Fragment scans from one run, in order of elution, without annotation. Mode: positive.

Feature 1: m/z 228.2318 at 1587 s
88.0587=20 97.0246=35 102.1323=40 105.0786=25 109.0974=27 111.1176=26 113.1261=35 128.1321=75 151.1232=39 165.0256=22 175.1365=307 193.1107=815 194.0199=24 210.1723=248 211.1501=999

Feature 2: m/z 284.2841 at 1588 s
111.0882=24 138.1386=21 142.1297=20 150.0369=28 156.1331=20 164.1337=23 171.1871=23 178.1578=21 213.1319=23 214.1597=25 228.1552=24 247.1700=57 248.2101=262 249.2024=513 266.2060=419 267.2166=999

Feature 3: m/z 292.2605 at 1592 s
95.0847=80 100.9312=81 109.1005=71 120.0977=80 124.1488=77 128.9535=260 131.1278=70 186.0691=69 214.0954=83 260.8094=69 287.2868=79 292.2627=999

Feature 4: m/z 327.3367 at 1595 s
123.1090=26 136.9962=22 175.0270=22 243.2052=49 250.9796=273 255.2876=113 267.2327=45 285.3477=21 309.3528=999 310.3778=117

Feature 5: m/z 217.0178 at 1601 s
85.0888=31 105.0795=32 115.0919=140 133.0149=55 135.1555=88 155.0784=360 157.0719=999 157.9304=28 161.1122=79 173.0660=370 175.0683=98 176.0629=100 181.1826=67 189.1071=56 199.1542=616

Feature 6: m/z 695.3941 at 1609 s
96.0538=22 116.0595=28 170.9185=26 251.1432=21 277.7840=21 353.1860=48 383.9185=27 395.3293=25 430.3801=24 453.0992=28 459.5347=22 489.9985=25 507.4424=22 563.6532=23 581.2803=170 594.3537=24 637.3405=999 668.9248=22 695.3944=380

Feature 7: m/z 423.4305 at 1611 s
140.0512=999 141.0889=37 154.9916=23 363.2775=56 377.3682=39 378.3828=25 405.4087=521 406.4732=162 423.4297=120

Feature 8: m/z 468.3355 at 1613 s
112.9671=21 142.0270=41 155.0104=81 164.9207=148 173.0197=34 174.8534=29 219.9206=25 239.0449=25 294.3150=588 295.3185=436 296.3218=999 297.1225=39 312.3256=259 313.3289=219 314.3325=478 393.2957=56 394.2990=166 413.0555=93 425.3051=47 449.3225=74 450.3242=639 468.3344=841

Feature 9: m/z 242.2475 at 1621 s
88.1021=98 101.9738=63 111.1140=102 126.9775=43 128.1532=55 135.0603=36 137.0986=31 149.0087=62 155.1845=41 168.1709=48 171.0119=87 171.9923=47 182.1596=105 182.9624=57 184.0893=33 187.1237=20 188.0066=43 197.0826=78 201.2567=40 207.1582=97 207.7653=119 213.1205=37 224.1822=252 225.1027=999

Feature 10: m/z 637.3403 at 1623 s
165.0311=139 229.0990=26 239.0836=21 241.0626=69 297.1251=119 353.1877=967 393.0864=36 469.1562=21 525.1523=41 525.2217=248 581.2832=968 637.3414=999

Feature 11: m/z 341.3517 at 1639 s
95.1300=47 109.1003=53 118.9328=47 128.9533=543 204.7838=55 210.0153=57 234.9197=127 271.2818=100 281.1162=47 292.6913=43 313.3280=80 324.9864=999 325.9869=379 326.9652=77

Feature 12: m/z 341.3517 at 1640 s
85.0302=101 117.0227=94 161.0456=83 203.1506=75 209.0228=102 219.1618=70 227.1440=71 239.2294=110 248.2015=105 253.0886=87 255.2621=147 257.1835=72 266.3171=87 267.0904=202 269.1874=106 275.2246=79 281.2089=368 282.2840=199 285.0988=82 287.0292=73 295.1625=122 296.2404=126 299.1597=146 313.3811=119 323.2034=999 324.2239=433 324.9923=488 326.2200=175

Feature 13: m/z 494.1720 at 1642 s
123.0260=27 243.0958=42 255.1653=52 257.1313=30 278.1847=34 296.1257=29 309.2774=54 339.4099=207 394.3100=28 402.8967=35 403.7737=52 406.9554=36 419.3073=33 431.4079=42 432.5251=27 435.3820=45 436.5076=73 438.8430=56 447.3556=29 448.6991=25 451.4427=46 458.5132=57 463.3810=35 467.5009=46 475.4175=733 476.4382=999 477.4992=42 486.2417=48

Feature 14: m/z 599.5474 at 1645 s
251.1897=242 311.2476=255 318.3647=432 333.2729=226 337.2636=199 343.3989=466 367.2963=238 381.2058=335 391.2303=196 405.3943=373 423.2776=323 455.4006=236 469.3108=206 472.1108=239 477.3658=205 479.5507=397 483.2773=233 495.4321=333 497.4048=271 514.4290=999 525.7744=263 539.3914=572 555.1774=415 563.6643=219 567.3051=195 581.6150=656 582.6189=789 590.9929=566

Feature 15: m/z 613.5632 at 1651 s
318.2291=245 319.2365=112 356.1348=121 357.1216=233 358.1216=192 359.0628=122 381.0338=84 419.3737=89 451.4897=115 459.3860=159 460.3962=146 463.6923=86 474.1375=187 475.4138=131 501.3546=146 502.4496=323 528.3109=162 529.2505=144 541.4940=131 550.5111=81 553.4827=127 554.5666=181 555.6919=283 571.1461=111 579.2851=79 595.4188=573 596.5526=999 597.4240=83

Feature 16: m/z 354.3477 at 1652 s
95.0500=71 97.0907=43 103.0594=436 109.1074=24 140.1123=29 141.0677=21 165.1519=28 175.0989=423 177.2137=28 227.2570=31 264.2307=57 280.3506=26 285.1053=30 294.3170=23 295.3494=28 298.2321=27 310.3841=28 324.3093=53 336.3698=999 337.3393=506 338.1302=53

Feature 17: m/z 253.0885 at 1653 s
83.1041=31 96.0122=44 97.0675=44 111.1515=75 115.1109=29 123.0449=88 128.9181=80 135.1500=25 147.0402=27 149.1811=35 151.0819=163 153.1918=67 155.0350=84 163.1278=31 165.1726=52 166.1030=36 167.1999=32 168.0492=41 177.0660=24 193.0930=500 195.1891=366 196.1990=58 207.1680=44 211.0385=632 211.7754=37 217.1960=135 218.1228=185 235.2334=999

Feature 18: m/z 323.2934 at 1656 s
95.0852=483 97.1010=191 109.0644=141 109.1010=701 111.1169=200 113.0595=999 123.0805=368 123.1167=706 127.0753=304 137.0959=436 137.1325=676 141.0911=300 151.1113=251 151.1480=469 155.1070=378 165.1277=274 165.1637=282 169.1214=185 179.1427=240 179.1790=224 193.1581=156 193.1948=146 197.1530=168 207.1748=128 221.1900=170 277.2888=340 305.2830=439 323.2908=816

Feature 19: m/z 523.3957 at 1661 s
224.8984=90 260.0667=88 266.2419=115 295.0934=102 296.3470=268 319.1489=91 322.1778=78 329.3024=137 355.2599=66 379.2820=67 391.4349=101 423.7965=109 435.3356=156 439.2104=148 441.2307=98 446.3445=93 451.5475=122 460.7769=69 463.4316=508 465.3070=285 466.8129=99 477.5630=65 479.4816=116 488.2585=109 505.4474=999 506.5243=147 510.8430=94 514.5864=93

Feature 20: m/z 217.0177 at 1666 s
117.0228=25 129.9369=71 147.0864=21 151.0899=36 153.0533=39 157.0441=999 158.0143=173 160.9327=31 173.1131=662 175.0499=307 189.0440=131 199.0732=585 199.8366=123

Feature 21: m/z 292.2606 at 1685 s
69.0861=61 97.0755=103 109.0788=63 121.1309=89 123.1358=84 124.0909=61 128.9295=67 130.9859=77 135.0972=48 155.0427=65 163.0906=95 164.1945=64 180.1944=56 182.2035=62 187.0750=79 191.2094=79 192.2156=78 195.1303=71 204.2545=110 206.2069=77 207.1251=185 208.0743=79 233.0869=46 234.1441=45 236.2274=82 257.2335=123 274.2540=999 275.2766=522

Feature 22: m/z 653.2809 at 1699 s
99.0261=66 147.1167=31 255.0240=24 273.0351=24 329.0971=246 353.0007=91 385.1601=30 409.0632=288 485.0943=80 541.1569=784 597.2195=999 653.2825=255

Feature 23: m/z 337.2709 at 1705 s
83.0892=74 110.8479=37 121.0858=29 125.1316=48 127.1006=47 135.1306=73 157.1929=36 179.1685=48 193.1768=48 210.1507=38 211.1858=46 213.1012=48 223.1453=117 225.2812=88 235.2810=137 249.1731=88 253.1519=70 265.3012=123 277.2777=132 279.1762=82 281.2960=47 283.2582=479 296.2908=61 301.3529=250 302.3114=73 305.3518=33 307.2935=759 319.3116=999

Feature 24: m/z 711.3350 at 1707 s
184.8546=148 355.8479=96 357.3189=89 369.3114=289 415.2926=107 419.2928=223 429.4562=107 491.4059=96 540.6053=99 554.5663=85 613.6884=204 623.3003=136 624.4489=125 625.6943=207 627.3381=186 650.7189=112 651.4911=270 652.7273=305 653.4415=999 654.5419=114 655.3463=144 665.5282=98 676.6943=93 691.2601=203 692.9859=162 693.6266=214 694.5020=129 702.2551=158

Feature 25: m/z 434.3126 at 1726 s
123.1595=155 142.8472=111 169.1031=126 213.9370=105 234.1318=93 255.2018=102 287.2335=111 304.2089=85 314.8518=140 320.9388=136 322.9665=441 324.1254=225 325.1646=122 336.2283=102 346.2052=101 349.2382=204 350.2177=211 374.1339=143 375.3977=193 376.4073=429 378.7958=180 381.4632=89 391.2937=219 393.2823=178 406.4326=83 409.2472=113 416.4324=999 417.3789=601

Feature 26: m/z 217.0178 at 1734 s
95.1098=32 111.0999=104 113.9762=23 119.0828=32 129.0727=51 130.1378=79 133.1259=70 135.1534=37 147.0761=176 155.1386=125 157.1556=999 158.0152=162 173.1786=415 176.0259=50 199.1378=429 200.1400=84

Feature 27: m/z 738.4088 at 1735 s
213.1552=54 456.5388=23 497.5520=22 530.4558=31 532.4428=59 533.3896=24 548.3813=999 549.3570=145 637.6277=24 682.4569=41 720.5571=79 721.5810=23

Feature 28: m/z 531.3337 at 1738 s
210.8770=75 217.0373=185 233.1031=76 241.1596=79 250.2833=108 267.3135=62 294.9292=152 317.3010=73 331.3631=90 333.3094=55 337.3347=118 341.2208=75 393.4665=73 398.3587=70 405.4095=57 410.4885=63 445.7696=180 461.6832=83 471.3329=351 473.3426=147 475.3819=70 489.5554=83 495.4522=57 512.4497=65 513.4981=999 514.2378=306 522.8057=192 523.6100=92

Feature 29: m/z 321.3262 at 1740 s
71.1025=62 95.1060=49 109.0806=103 113.1128=57 135.0093=74 146.9358=52 149.0674=110 163.0355=196 176.9931=139 191.1523=154 193.1015=68 195.1992=67 209.1742=78 212.2243=67 215.2346=50 219.0639=50 229.1291=140 251.1890=106 263.1960=158 265.2457=89 275.2593=67 277.2733=55 280.2565=76 285.2708=120 287.3428=270 303.2403=999 304.2085=161 305.2719=307

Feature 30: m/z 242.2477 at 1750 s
56.9633=86 67.0956=59 71.0213=67 88.0431=103 89.0253=113 95.0420=92 103.0362=311 115.1520=116 124.9971=188 131.0079=141 141.0507=72 160.0247=118 163.0699=75 164.1817=155 168.2098=143 169.0071=78 181.9785=189 183.0752=97 183.8857=48 196.1567=138 200.1351=201 201.0811=258 206.0998=59 208.1862=166 209.1970=112 223.2553=150 224.1900=772 225.2258=999

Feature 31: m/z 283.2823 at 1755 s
69.1003=63 81.0189=45 83.0323=173 95.0259=121 100.0468=106 101.9874=999 116.0770=142 138.9382=126 155.8566=61 157.0493=84 158.1981=34 191.0739=149 198.1108=211 205.1197=97 214.1847=197 226.1906=76 242.2515=155

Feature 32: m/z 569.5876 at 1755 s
128.9530=30 284.2948=544 285.2980=999 286.3013=559

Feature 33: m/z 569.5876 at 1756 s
284.3339=490 285.3098=999 286.3044=539

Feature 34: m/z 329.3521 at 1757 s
98.9839=999 105.0712=83 128.9533=390 134.9561=83 186.9117=149 195.0357=212 203.1445=112 226.8852=305 255.1198=179 287.0845=90 299.3120=265 301.3288=422 311.3133=247

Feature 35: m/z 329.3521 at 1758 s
85.1020=33 165.1876=48 174.9354=109 176.9937=134 187.0981=45 189.0992=59 197.0069=134 203.1669=97 205.1205=32 209.1230=102 217.1597=56 243.1618=27 246.8864=32 251.0594=272 252.3124=62 253.0379=829 255.0286=37 269.2166=74 270.2427=48 273.2727=54 283.0890=37 293.2835=67 297.3056=50 299.3657=146 301.3576=999 311.2620=899 312.2520=199 319.7999=72

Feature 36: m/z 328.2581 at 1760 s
251.0556=44 252.0942=34 252.9787=100 268.2821=40 286.1908=20 291.9898=29 298.3076=41 300.3135=999 310.3192=533 311.1952=71

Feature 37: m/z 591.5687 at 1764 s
284.2880=28 306.2559=482 307.2397=999 308.2528=635 475.4874=25 504.4588=31 505.6561=74 506.3351=41 515.5231=22 517.4885=21 527.7390=23 531.4794=58 532.3221=24 533.3683=42 545.5632=26 573.4973=180 574.4675=106 575.4093=38 582.8019=26

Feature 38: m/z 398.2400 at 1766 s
128.9536=41 338.3782=34 355.3762=178 356.3795=24 380.3885=999 398.2410=848

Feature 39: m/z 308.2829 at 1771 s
95.0881=337 96.1238=358 137.9311=373 139.1312=377 146.8286=422 191.8140=506 195.8514=402 202.1794=344 210.8881=334 213.0544=370 230.7914=390 251.0571=380 291.2690=999

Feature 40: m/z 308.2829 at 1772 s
94.9868=34 111.0847=20 163.1774=27 168.1895=34 177.1107=30 193.1363=29 203.1823=32 207.1817=68 212.2080=50 222.2783=30 238.1276=31 248.1206=31 252.2660=35 262.1171=32 266.9954=34 273.1994=288 290.2827=156 291.2642=999

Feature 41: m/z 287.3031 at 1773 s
72.0634=128 72.9854=109 88.1133=73 99.1292=170 119.0805=360 125.0123=145 135.0002=424 139.0568=230 155.0623=104 159.1251=261 165.0509=188 166.9436=185 175.1525=344 177.1212=999 187.1886=389 188.1829=170 205.0810=91 215.2274=89 216.1567=276 217.1946=557 223.2618=70 228.0287=294 230.2509=88 239.1884=192 245.1602=218 251.1576=170 259.2792=291 268.3047=81

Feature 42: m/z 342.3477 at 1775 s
151.0931=28 257.1861=34 260.2170=26 268.2881=44 272.1794=21 284.2157=38 297.3317=54 298.2995=68 314.2050=24 324.3342=999 325.1654=96 325.8332=21

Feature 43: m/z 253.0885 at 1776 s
82.8923=59 95.1084=49 99.0589=30 109.0899=90 123.0714=48 125.0044=41 128.9408=51 136.9528=123 138.9211=67 141.0672=101 149.0968=33 151.0587=136 155.0148=47 169.0505=66 175.2203=40 177.0858=79 183.2138=78 193.0767=140 195.0406=342 196.2096=44 207.1705=78 209.1646=38 211.0125=460 217.1566=206 218.2440=40 225.1107=41 235.1614=999 236.1924=158

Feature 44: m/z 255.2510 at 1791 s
123.1033=21 137.0630=27 149.0994=21 150.1002=28 157.1303=22 170.9707=45 185.1417=29 195.1351=95 199.1214=43 219.1776=113 220.1681=411 237.1837=257 238.1790=999

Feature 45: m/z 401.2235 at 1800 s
147.1878=22 191.2251=43 193.1334=40 201.1368=20 203.1689=26 207.1434=25 229.1655=21 243.1994=24 253.0545=22 275.2045=24 281.1900=31 300.2977=31 301.2258=40 311.3124=88 315.9430=20 340.3398=26 341.2230=56 343.3159=44 345.1656=999 346.2413=118 354.2477=34 355.3009=136 365.3191=55 371.3676=41 383.3412=561 384.3846=67 392.7498=26

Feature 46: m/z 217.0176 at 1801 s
95.0964=92 110.9829=107 119.0140=68 133.0799=244 138.9612=108 147.0833=184 155.1417=517 157.0885=806 158.0055=437 161.1593=41 173.0674=999 175.0597=361 175.9592=84 189.1197=268 199.0737=892

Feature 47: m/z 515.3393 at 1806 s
128.9534=31 347.1411=33 385.1891=27 403.2030=202 441.2546=334 459.2656=999

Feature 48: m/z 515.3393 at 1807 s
321.1910=28 441.3395=158 455.3459=22 458.6572=35 459.3453=999 496.9065=20 497.5734=214 498.4514=36 506.7774=30

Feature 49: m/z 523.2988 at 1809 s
115.0364=25 116.9468=206 193.0092=123 221.1535=124 233.1419=26 247.1794=20 297.1933=42 309.1793=78 325.1578=527 401.1804=999 445.3726=42 463.4739=22 505.4217=130

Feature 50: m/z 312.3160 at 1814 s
192.0908=22 213.2300=23 228.1745=31 242.1836=28 256.2774=28 275.3370=42 276.2631=65 277.2785=468 294.3144=150 295.2607=999

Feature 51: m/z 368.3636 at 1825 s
95.0754=21 97.0499=21 123.0311=20 153.1068=21 200.1308=25 208.2341=22 256.3234=29 270.2347=30 272.2442=43 278.2768=58 283.1514=38 284.2544=31 286.9633=27 294.3552=51 295.3447=82 296.2768=48 308.2696=110 323.3382=47 326.3921=61 327.0181=29 332.2246=48 338.3475=48 340.3122=999 341.3589=136 350.3513=607 351.2046=193 360.2495=30

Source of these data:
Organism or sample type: Homo sapiens
Instrument: LTQ Orbitrap Velos
Study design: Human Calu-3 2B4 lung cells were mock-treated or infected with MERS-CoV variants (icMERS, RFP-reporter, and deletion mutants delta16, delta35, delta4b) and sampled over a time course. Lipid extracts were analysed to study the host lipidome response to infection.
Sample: treatment: MERS-CoV delta16 mutant infection; method: lipidomics, positive mode; time: 18 hours; material: Calu-3 2B4 cells
Study: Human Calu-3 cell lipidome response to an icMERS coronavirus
